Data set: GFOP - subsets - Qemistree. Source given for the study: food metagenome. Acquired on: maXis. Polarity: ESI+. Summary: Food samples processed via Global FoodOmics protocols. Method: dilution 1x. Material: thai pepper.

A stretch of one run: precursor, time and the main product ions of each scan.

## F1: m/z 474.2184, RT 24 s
m/e, RA
132.102, 999
86.097, 354
133.061, 127
133.106, 85
134.045, 83
130.049, 44
262.141, 43
84.045, 42
87.101, 41
127.037, 38
182.084, 35
147.075, 29
163.040, 27
219.077, 25
130.088, 24
271.045, 24
97.030, 21
323.052, 21

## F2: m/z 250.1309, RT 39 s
m/e, RA
163.039, 999
135.044, 327
145.028, 166
202.143, 134
128.107, 130
223.075, 94
164.045, 76
205.064, 73
156.106, 66
98.098, 66
221.057, 61
187.039, 59
136.051, 55
117.033, 53
130.085, 48
174.110, 48
233.057, 46
163.006, 41
89.043, 32
144.102, 31
165.067, 29
159.041, 28
239.073, 28
123.041, 28

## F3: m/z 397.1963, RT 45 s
m/e, RA
147.044, 999
163.038, 236
148.047, 174
313.155, 171
150.093, 90
167.118, 83
251.141, 73
164.042, 62
198.111, 59
218.116, 49
197.131, 48
179.029, 47
119.051, 47
215.137, 45
314.158, 39
379.183, 38
183.032, 37
72.081, 31
216.120, 29
343.165, 28
234.111, 25
329.147, 25
135.044, 24

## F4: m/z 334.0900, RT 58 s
m/e, RA
149.060, 999
334.092, 696
163.039, 263
105.035, 206
150.064, 133
188.075, 129
169.049, 77
146.060, 48
132.046, 44

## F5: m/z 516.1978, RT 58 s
m/e, RA
188.071, 999
205.097, 213
146.061, 175
189.074, 119
159.091, 40
251.138, 34
132.044, 33
144.082, 24
118.068, 18
163.039, 17
206.100, 14
132.082, 14
147.063, 12
170.060, 11

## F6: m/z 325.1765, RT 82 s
m/e, RA
163.039, 999
145.031, 116
135.045, 115
164.042, 89
128.107, 44
234.112, 37
144.103, 29
114.089, 28
293.151, 23
117.034, 21
131.119, 20
235.112, 20
136.051, 19
113.108, 19
147.046, 18
145.141, 16
164.021, 16

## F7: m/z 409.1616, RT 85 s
m/e, RA
163.039, 999
230.100, 253
247.130, 128
145.030, 122
135.046, 91
164.043, 86
234.110, 66
168.103, 64
72.083, 60
212.096, 54
166.088, 54
202.112, 40

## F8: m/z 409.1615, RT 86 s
m/e, RA
163.039, 999
230.103, 279
247.127, 152
135.043, 100
168.102, 99
145.028, 89
164.042, 79
212.091, 63
117.035, 45
234.110, 41
166.088, 40
156.066, 39
146.036, 36
72.083, 33
147.044, 32
231.103, 25

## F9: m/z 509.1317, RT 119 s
m/e, RA
365.054, 999
383.063, 341
147.045, 265
192.035, 160
366.059, 148
165.054, 107
177.055, 106
163.040, 98
237.030, 82
384.068, 74
127.039, 71
145.048, 52
85.029, 44
265.150, 44
181.049, 43
281.035, 43
264.060, 40
183.031, 33
367.055, 32
203.000, 32
257.033, 30
219.016, 29
221.011, 28
239.024, 28
148.046, 27
164.042, 27
201.004, 22
265.059, 22
97.031, 20
161.010, 20
69.036, 20
189.006, 18
275.020, 18

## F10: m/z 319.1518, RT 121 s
m/e, RA
277.128, 999
259.119, 390
231.078, 300
302.125, 222
278.134, 213
284.113, 173
319.150, 119
233.143, 81
303.123, 72
150.052, 71
187.085, 65
230.091, 64
151.059, 54
126.065, 45
140.082, 40
260.118, 38
147.042, 38
203.084, 37

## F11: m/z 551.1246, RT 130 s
m/e, RA
163.039, 999
429.069, 218
411.061, 180
164.042, 154
273.026, 85
135.042, 81
374.076, 60
447.078, 60
430.075, 50
213.007, 49
405.072, 46
145.028, 46
393.055, 40
387.056, 36
231.016, 35
249.025, 33
237.007, 31
341.057, 31
117.035, 30
423.084, 29
367.065, 28
377.077, 27
369.049, 26
394.056, 24
412.060, 22
198.109, 21
165.046, 20
291.036, 19
146.037, 19
351.035, 18

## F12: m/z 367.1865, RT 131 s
m/e, RA
163.039, 999
177.054, 496
145.029, 209
164.040, 87
234.113, 75
135.045, 74
188.129, 66
117.033, 61
178.062, 56
367.191, 55
147.041, 51
205.150, 43
128.111, 38
127.123, 35
289.153, 34

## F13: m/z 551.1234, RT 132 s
m/e, RA
163.039, 999
429.072, 165
411.060, 131
164.042, 89
273.030, 56
387.060, 52
135.044, 52
374.074, 52
231.019, 47
145.029, 44
249.031, 36
377.081, 34
430.077, 33
447.081, 31
393.054, 30
369.047, 29
255.017, 28
405.067, 28
375.037, 25
423.087, 24
379.056, 22
412.067, 22
394.053, 21
213.007, 20
323.048, 19
117.033, 19
333.038, 17
143.003, 16
351.039, 16
448.079, 16

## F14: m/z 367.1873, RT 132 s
m/e, RA
163.039, 999
177.056, 812
145.028, 469
135.045, 119
117.035, 98
234.115, 98
164.042, 80
178.059, 75
149.061, 74
365.140, 55
128.110, 53
146.032, 53
72.080, 51
191.137, 47
205.155, 46
367.187, 45
289.151, 45
331.165, 45
235.114, 37

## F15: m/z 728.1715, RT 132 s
m/e, RA
377.085, 999
163.039, 358
378.087, 129
374.076, 67
355.103, 58
585.113, 40
164.044, 37
215.054, 22
411.059, 22
359.073, 19
429.074, 18
371.166, 17
379.089, 15
551.120, 14
356.106, 10

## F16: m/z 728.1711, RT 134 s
m/e, RA
377.084, 999
163.039, 337
378.087, 131
374.078, 50
355.104, 44
164.043, 36
585.110, 31
551.123, 27
359.073, 24
429.068, 20
215.054, 18
379.091, 17
371.170, 12
551.625, 12
567.101, 10

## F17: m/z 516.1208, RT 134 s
m/e, RA
163.038, 999
429.071, 181
169.134, 170
273.028, 156
411.062, 120
344.182, 108
197.130, 100
164.044, 82
393.056, 80
341.050, 77
145.030, 65
197.079, 63
70.067, 62
385.042, 59
387.052, 57
127.040, 57
405.074, 53
148.061, 49

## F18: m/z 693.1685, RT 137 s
m/e, RA
337.103, 999
163.038, 480
374.077, 198
338.103, 189
585.108, 83
411.071, 80
339.114, 60

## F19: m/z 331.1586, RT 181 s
m/e, RA
163.039, 999
149.061, 626
135.044, 362
323.055, 294
297.076, 278
295.061, 201
123.044, 181
133.028, 151
198.113, 151
216.121, 146
215.139, 144
150.063, 142
187.038, 140
136.053, 130
145.027, 127
161.024, 118
162.031, 102
72.083, 100
105.031, 95
147.045, 85
212.081, 77
151.038, 74
117.035, 69
233.152, 62
164.048, 61
279.064, 55
149.031, 54
156.105, 54
180.100, 54
298.075, 54
148.033, 53
233.112, 53
150.094, 50
241.120, 50
153.129, 49
98.062, 47

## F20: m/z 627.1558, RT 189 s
m/e, RA
303.048, 999
624.033, 850
287.073, 298
625.036, 176
304.055, 140
365.138, 108
361.090, 96
623.033, 78
542.016, 76
560.025, 73
305.055, 55
362.100, 37
543.016, 35
147.045, 34

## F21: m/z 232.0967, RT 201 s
m/e, RA
163.039, 999
135.045, 363
145.028, 263
98.977, 171
149.097, 150
117.036, 80
116.988, 67
222.084, 61
146.997, 56
89.039, 55
117.016, 50
136.047, 49
193.056, 46

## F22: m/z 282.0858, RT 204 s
m/e, RA
231.090, 999
257.070, 449
275.080, 321
213.080, 282
239.058, 191
249.099, 191
195.070, 160
183.032, 117
165.021, 100
120.079, 81
85.029, 75
232.092, 73
201.041, 62
229.069, 55
276.087, 55
258.065, 54
105.072, 50
172.074, 48
214.082, 48
200.070, 48
171.036, 46
221.051, 45
184.035, 44
193.055, 44

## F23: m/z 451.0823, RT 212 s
m/e, RA
329.066, 999
299.055, 904
353.066, 353
339.087, 210
395.076, 200
330.069, 184
300.059, 182
365.065, 176
325.071, 146
413.087, 115
377.066, 113
311.055, 81
354.069, 73
383.076, 70
287.056, 66
367.081, 57
349.071, 45
396.079, 44
340.091, 43
431.097, 43
366.071, 41
331.072, 31
313.070, 29
301.061, 27
326.075, 27
414.089, 27
283.059, 26
378.067, 24
297.073, 21
384.080, 17
355.074, 17
323.053, 16
337.073, 15
341.066, 14
327.051, 14
286.047, 14

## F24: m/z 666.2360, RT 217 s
m/e, RA
622.027, 999
308.092, 318
341.138, 302
179.048, 214
311.128, 207
137.060, 206
151.075, 168
233.063, 141
179.070, 133
663.149, 127
501.101, 122
623.032, 96
664.149, 94
279.100, 91
161.060, 89
312.128, 84
193.033, 77
359.147, 64
341.065, 63
342.140, 62
443.098, 58
175.074, 54
309.106, 52
337.105, 51
395.080, 51
147.047, 49
299.127, 49
119.049, 48
162.020, 48
187.068, 43
323.054, 43
371.075, 43
177.056, 42
177.080, 41
502.109, 41
297.109, 41

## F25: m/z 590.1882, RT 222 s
m/e, RA
288.144, 999
84.082, 898
590.189, 879
303.050, 763
341.100, 293
144.103, 199
162.065, 177
323.092, 151
304.057, 142
289.144, 139
409.100, 124
270.132, 114
429.206, 100
305.058, 60
163.038, 59
161.061, 59
499.123, 58
228.122, 57
287.068, 57
447.094, 55
325.073, 55
342.112, 52
487.117, 52
311.092, 51

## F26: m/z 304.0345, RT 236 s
m/e, RA
157.068, 999
137.060, 978
167.108, 245
281.071, 192
139.113, 166
122.035, 128
138.065, 111
299.079, 109
165.017, 107
124.113, 105
185.114, 104
237.027, 103
229.051, 101
143.109, 94
137.024, 93
257.043, 85
284.057, 84
153.019, 84
217.086, 82
263.059, 80
98.976, 72
158.071, 72
110.975, 70
248.034, 69
285.039, 63
274.046, 62
201.058, 59
266.049, 58
146.997, 54
197.012, 50
245.049, 50
183.027, 45
282.057, 44
175.012, 43
189.006, 43
267.042, 41

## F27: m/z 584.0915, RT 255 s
m/e, RA
317.067, 999
339.050, 660
271.043, 465
338.039, 401
543.108, 367
409.048, 328
318.067, 264
391.037, 235
501.103, 171
268.080, 148
287.053, 110
107.052, 92
535.074, 92
319.073, 80
544.111, 74
163.042, 71
273.076, 71
302.053, 61
582.301, 61
137.060, 60
517.068, 59

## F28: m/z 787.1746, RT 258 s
m/e, RA
287.055, 999
785.321, 596
623.265, 366
289.054, 181
288.059, 167
441.174, 158
624.273, 133
389.148, 112
519.259, 91
535.110, 69
431.156, 63
579.275, 59
521.270, 54
442.170, 54
371.135, 51
357.201, 51
457.138, 45
741.339, 43
359.220, 42
97.029, 38
625.275, 37
413.149, 35
787.172, 29
397.179, 28
137.061, 26
767.307, 23
358.208, 22
537.268, 21
536.108, 20
245.061, 20
251.068, 20
522.277, 20
742.329, 19
520.263, 18
538.269, 17
290.060, 17

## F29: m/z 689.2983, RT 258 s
m/e, RA
355.173, 999
689.299, 392
451.105, 340
645.314, 191
356.181, 161
287.054, 137
441.172, 129
407.119, 125
686.381, 110
389.150, 79
405.101, 76
219.104, 76
646.314, 76
389.110, 72
433.098, 63
687.362, 60
163.042, 53
645.260, 52
449.095, 50
642.385, 49
442.177, 40

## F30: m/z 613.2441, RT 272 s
m/e, RA
279.039, 999
321.049, 367
261.027, 243
389.039, 234
269.227, 200
237.029, 172
467.070, 150
335.066, 132
85.029, 113
219.015, 107
129.055, 105
347.030, 87
280.042, 83
277.001, 75
363.056, 69
287.237, 66
407.050, 61
159.116, 60
213.162, 60
297.048, 58
201.161, 58
381.071, 57
161.131, 56
149.134, 53
107.086, 53
175.148, 51
121.102, 51
385.201, 50
199.146, 49
505.250, 46
399.188, 46
145.099, 45
147.119, 45
468.080, 43
307.035, 42
270.231, 41

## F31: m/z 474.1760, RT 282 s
m/e, RA
279.039, 999
237.028, 358
261.028, 257
219.018, 213
321.051, 145
280.043, 102
389.041, 85
255.039, 80
201.007, 62
335.066, 58
189.164, 55
121.100, 49
297.050, 39
347.030, 39
177.008, 34
159.117, 34
307.032, 29
149.133, 28
161.132, 27
234.038, 27
85.029, 27
467.073, 27
322.050, 25
97.030, 25
119.085, 25
127.039, 24
147.118, 24
145.102, 24
301.216, 24
215.143, 24
255.210, 23
281.042, 21
200.045, 21
158.997, 20
145.049, 20
213.007, 20

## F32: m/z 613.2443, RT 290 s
m/e, RA
279.039, 999
321.049, 266
389.040, 230
261.029, 205
237.029, 137
467.072, 110
271.244, 105
407.052, 103
335.067, 102
280.044, 92
85.030, 89
489.255, 83
407.113, 82
219.017, 74
129.055, 70
451.105, 65
405.101, 64
347.028, 53
149.132, 50
594.260, 50
201.007, 50
215.180, 50
145.049, 45
147.117, 44
363.066, 43
390.043, 41
297.050, 40
449.090, 37
161.132, 37
322.053, 35
201.162, 33
159.119, 32
135.117, 32
119.085, 31
203.180, 30
307.036, 29

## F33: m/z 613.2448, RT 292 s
m/e, RA
279.039, 999
321.049, 274
389.040, 225
261.029, 178
335.065, 139
237.028, 127
467.073, 115
489.253, 109
280.043, 106
407.050, 104
219.018, 91
271.243, 90
85.030, 79
129.055, 67
347.029, 65
147.117, 55
161.134, 50
145.050, 50
363.058, 49
201.006, 46
133.100, 42
611.306, 41
307.031, 40
215.179, 40
381.069, 39
147.065, 38
490.255, 36
390.044, 36
121.101, 35
163.149, 34
322.052, 34
149.133, 33
297.052, 33
127.040, 31
71.051, 31
135.116, 30

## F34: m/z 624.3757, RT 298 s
m/e, RA
622.030, 999
306.155, 164
624.376, 150
540.007, 109
304.139, 56
477.990, 46
558.018, 39
144.102, 35
84.082, 31
307.159, 24
121.102, 23
475.995, 22
455.988, 19
393.971, 18
415.974, 14
288.144, 14
413.977, 13
331.955, 12
541.010, 12

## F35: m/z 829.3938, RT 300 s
m/e, RA
250.155, 999
829.394, 440
356.198, 154
251.158, 150
338.187, 149
310.192, 108
723.353, 76
474.203, 67
146.060, 66
293.129, 57
312.207, 41
120.081, 39
724.356, 35
339.190, 34
357.200, 33
811.382, 25
311.195, 25
309.124, 24
222.160, 22
282.113, 22
137.071, 22
475.206, 21
355.130, 20
429.183, 20
446.207, 16
265.134, 16
812.386, 15
252.161, 13
294.132, 12
329.150, 11
299.140, 11

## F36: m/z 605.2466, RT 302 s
m/e, RA
279.039, 999
321.048, 266
389.039, 220
261.028, 212
451.108, 201
407.117, 192
237.029, 160
129.055, 126
85.030, 120
405.100, 117
467.070, 114
335.067, 111
407.049, 92
489.254, 91
280.044, 90
219.018, 89
271.243, 82
449.092, 59
586.258, 53
215.180, 52
347.025, 51
201.008, 50
322.054, 47
389.106, 45
452.112, 43
147.065, 40
203.179, 40
149.133, 38
262.030, 36
363.060, 35
297.053, 35
365.107, 34
345.049, 34
109.101, 29
163.150, 29
468.072, 29

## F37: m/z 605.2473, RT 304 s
m/e, RA
279.040, 999
321.049, 290
261.029, 199
389.040, 188
237.029, 152
335.065, 119
219.019, 116
489.253, 113
467.070, 97
129.056, 87
85.030, 75
280.044, 70
271.242, 66
407.050, 66
347.031, 47
215.178, 45
297.051, 42
363.062, 42
390.044, 37
147.117, 35
201.008, 35
147.067, 34
322.051, 33
161.133, 29
307.034, 29
109.100, 29
490.255, 27
95.086, 27
281.040, 27
203.181, 25
121.101, 25
71.052, 25
255.039, 25
262.033, 24
345.051, 24
468.074, 23

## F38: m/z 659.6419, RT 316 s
m/e, RA
279.041, 999
468.212, 421
389.042, 285
321.052, 262
261.031, 180
237.030, 139
335.068, 126
467.076, 116
469.215, 90
407.054, 89
280.044, 87
219.020, 85
450.200, 83
306.158, 79
84.082, 79
144.103, 73
466.195, 69
347.033, 55
189.166, 45
129.056, 43
390.045, 43
363.062, 41
161.134, 40
297.051, 40
159.118, 38
107.088, 38
85.029, 37
271.245, 34
147.118, 34
121.103, 32
246.136, 31
119.086, 31
307.037, 30
135.118, 30
201.010, 30
109.103, 29

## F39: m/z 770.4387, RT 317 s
m/e, RA
468.212, 999
770.440, 832
469.216, 278
466.196, 188
144.103, 182
450.201, 176
306.156, 136
84.083, 89
121.103, 67
149.134, 66
470.218, 62
303.236, 48
177.059, 47
107.086, 32
307.159, 32
161.133, 31
451.208, 31
246.133, 30
163.151, 29
249.062, 28
127.041, 26
95.088, 25
81.072, 24
432.193, 23
288.148, 22
135.118, 22
123.120, 21
468.119, 21
235.170, 20
467.212, 20
189.167, 19
175.115, 18
149.097, 17
231.053, 17
229.197, 17
145.106, 16

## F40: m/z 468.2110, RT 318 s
m/e, RA
468.211, 999
84.082, 425
144.103, 275
450.200, 255
306.155, 64
288.144, 64
451.204, 60
432.191, 41
85.085, 34
145.105, 23
270.136, 19
82.067, 18
246.136, 14
127.039, 13
307.161, 13
145.051, 11
289.149, 11
85.030, 10
97.030, 9
433.190, 9
99.045, 8
163.038, 8
452.205, 7
186.114, 7
142.085, 6
414.177, 5
271.138, 5
126.091, 5
